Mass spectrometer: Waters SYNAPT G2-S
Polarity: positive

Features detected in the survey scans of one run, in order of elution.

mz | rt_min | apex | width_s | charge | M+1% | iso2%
425.140 | 5.73 | 5.2e2 | 28 | - | - | -
230.144 | 5.73 | 5.2e2 | 59 | - | - | -
135.117 | 5.73 | 4.7e2 | 15 | - | - | -
253.139 | 5.73 | 3.8e2 | 45 | - | - | -
291.120 | 5.79 | 9.9e2 | 25 | - | - | -
317.135 | 5.79 | 9.3e2 | 36 | - | - | -
219.137 | 5.79 | 4.8e2 | 68 | - | - | -
203.143 | 5.79 | 3.6e2 | 40 | - | - | -
118.072 | 6.07 | 1.1e3 | 28 | - | - | -
147.022 | 6.27 | 1.1e3 | 20 | - | - | -
315.052 | 6.27 | 1.1e3 | 12 | - | - | -
203.064 | 6.27 | 6.8e2 | 24 | - | - | -
177.094 | 6.27 | 6.0e2 | 32 | - | - | -
141.903 | 6.35 | 9.5e2 | 24 | - | - | -
235.077 | 6.35 | 9.2e2 | 24 | - | - | -
244.981 | 6.35 | 7.7e2 | 20 | - | - | -
157.039 | 6.35 | 7.4e2 | 17 | - | - | -
295.034 | 6.35 | 7.2e2 | 24 | - | - | -
173.064 | 6.35 | 5.8e2 | 24 | - | - | -
175.079 | 6.35 | 5.7e2 | 24 | - | - | -
483.027 | 6.35 | 4.7e2 | 24 | - | - | -
141.927 | 6.41 | 1.1e3 | 24 | - | - | -
435.026 | 6.41 | 9.9e2 | 24 | - | - | -
170.029 | 6.41 | 8.4e2 | 24 | - | - | -
173.011 | 6.41 | 8.0e2 | 24 | - | - | -
413.103 | 6.49 | 1.1e3 | 24 | - | - | -
107.043 | 6.49 | 9.6e2 | 24 | - | - | -
201.085 | 6.49 | 9.3e2 | 20 | - | - | -
171.082 | 6.49 | 9.1e2 | 24 | - | - | -
219.088 | 6.49 | 7.5e2 | 15 | - | - | -
160.056 | 6.49 | 7.3e2 | 24 | - | - | -
133.011 | 6.49 | 5.4e2 | 20 | - | - | -
291.042 | 6.49 | 5.2e2 | 15 | - | - | -
237.092 | 6.55 | 1.1e3 | 24 | - | - | -
263.060 | 6.55 | 6.3e2 | 24 | - | - | -
148.965 | 6.55 | 5.5e2 | 24 | - | - | -
118.065 | 6.75 | 1.3e3 | 32 | - | - | -
307.189 | 6.75 | 8.2e2 | 17 | - | - | -
142.966 | 6.75 | 8.0e2 | 24 | - | - | -
151.075 | 6.75 | 6.9e2 | 17 | - | - | -
130.050 | 6.75 | 6.8e2 | 24 | - | - | -
251.163 | 6.75 | 6.4e2 | 24 | - | - | -
195.086 | 6.75 | 6.1e2 | 28 | - | - | -
483.220 | 6.75 | 5.9e2 | 32 | - | - | -
481.205 | 6.75 | 5.8e2 | 37 | - | - | -
159.956 | 6.75 | 5.7e2 | 32 | - | - | -
299.161 | 6.75 | 5.3e2 | 48 | - | - | -
193.122 | 6.75 | 4.9e2 | 20 | - | - | -
435.198 | 6.83 | 1.2e3 | 24 | - | - | -
109.101 | 6.83 | 1.2e3 | 17 | - | - | -
133.101 | 6.83 | 1.2e3 | 28 | - | - | -
201.164 | 6.83 | 7.4e2 | 37 | - | - | -
107.085 | 6.83 | 7.3e2 | 32 | - | - | -
283.170 | 6.83 | 5.2e2 | 20 | - | - | -
249.185 | 6.83 | 4.6e2 | 48 | - | - | -
253.194 | 6.83 | 4.5e2 | 45 | - | - | -
147.117 | 6.88 | 1.2e3 | 32 | - | - | -
373.219 | 6.88 | 1.2e3 | 12 | - | - | -
135.117 | 6.88 | 1.2e3 | 24 | - | - | -
163.075 | 6.88 | 1.1e3 | 20 | - | - | -
207.174 | 6.88 | 1.1e3 | 37 | - | - | -
521.272 | 6.88 | 1.0e3 | 20 | - | - | -
117.070 | 6.88 | 1.0e3 | 40 | - | - | -
175.148 | 6.88 | 9.7e2 | 20 | - | - | -
115.054 | 6.88 | 9.4e2 | 33 | - | - | -
413.265 | 6.88 | 8.7e2 | 52 | - | - | -
247.169 | 6.88 | 8.4e2 | 37 | - | - | -
269.225 | 6.88 | 7.2e2 | 37 | - | - | -
439.226 | 6.88 | 5.8e2 | 37 | - | - | -
349.199 | 6.88 | 5.2e2 | 37 | - | - | -
463.193 | 6.88 | 4.6e2 | 28 | - | - | -
157.101 | 6.88 | 3.3e2 | 32 | - | - | -
247.130 | 6.97 | 1.0e3 | 115 | - | - | -
449.251 | 7.02 | 1.1e3 | 28 | - | - | -
213.164 | 7.02 | 9.9e2 | 32 | - | - | -
187.147 | 7.02 | 7.8e2 | 32 | - | - | -
181.072 | 7.02 | 5.9e2 | 56 | - | - | -
163.148 | 7.02 | 5.8e2 | 32 | - | - | -
259.094 | 7.02 | 4.8e2 | 25 | - | - | -
110.009 | 7.02 | 4.5e2 | 33 | - | - | -
201.954 | 7.02 | 2.8e2 | 32 | - | - | -
301.214 | 7.08 | 8.5e2 | 28 | - | - | -
377.229 | 7.08 | 4.4e2 | 28 | - | - | -
236.168 | 7.08 | 3.9e2 | 61 | - | - | -
428.137 | 7.08 | 3.1e2 | 20 | - | - | -
245.081 | 7.16 | 1.1e3 | 48 | - | - | -
180.062 | 7.16 | 9.2e2 | 20 | - | - | -
114.066 | 7.16 | 8.6e2 | 123 | - | - | -
286.111 | 7.16 | 8.2e2 | 20 | - | - | -
185.131 | 7.16 | 6.6e2 | 32 | - | - | -
221.116 | 7.16 | 4.9e2 | 65 | - | - | -
334.066 | 7.16 | 4.7e2 | 17 | - | - | -
152.986 | 7.16 | 3.2e2 | 28 | - | - | -
483.251 | 7.16 | 2.9e2 | 25 | - | - | -
237.111 | 7.16 | 2.6e2 | 36 | - | - | -
113.940 | 7.16 | 2.3e2 | 43 | - | - | -
443.222 | 7.22 | 1.3e3 | 23 | - | - | -
469.239 | 7.22 | 7.8e2 | 25 | - | - | -
301.075 | 7.22 | 4.7e2 | 81 | - | - | -
347.185 | 7.22 | 4.4e2 | 32 | - | - | -
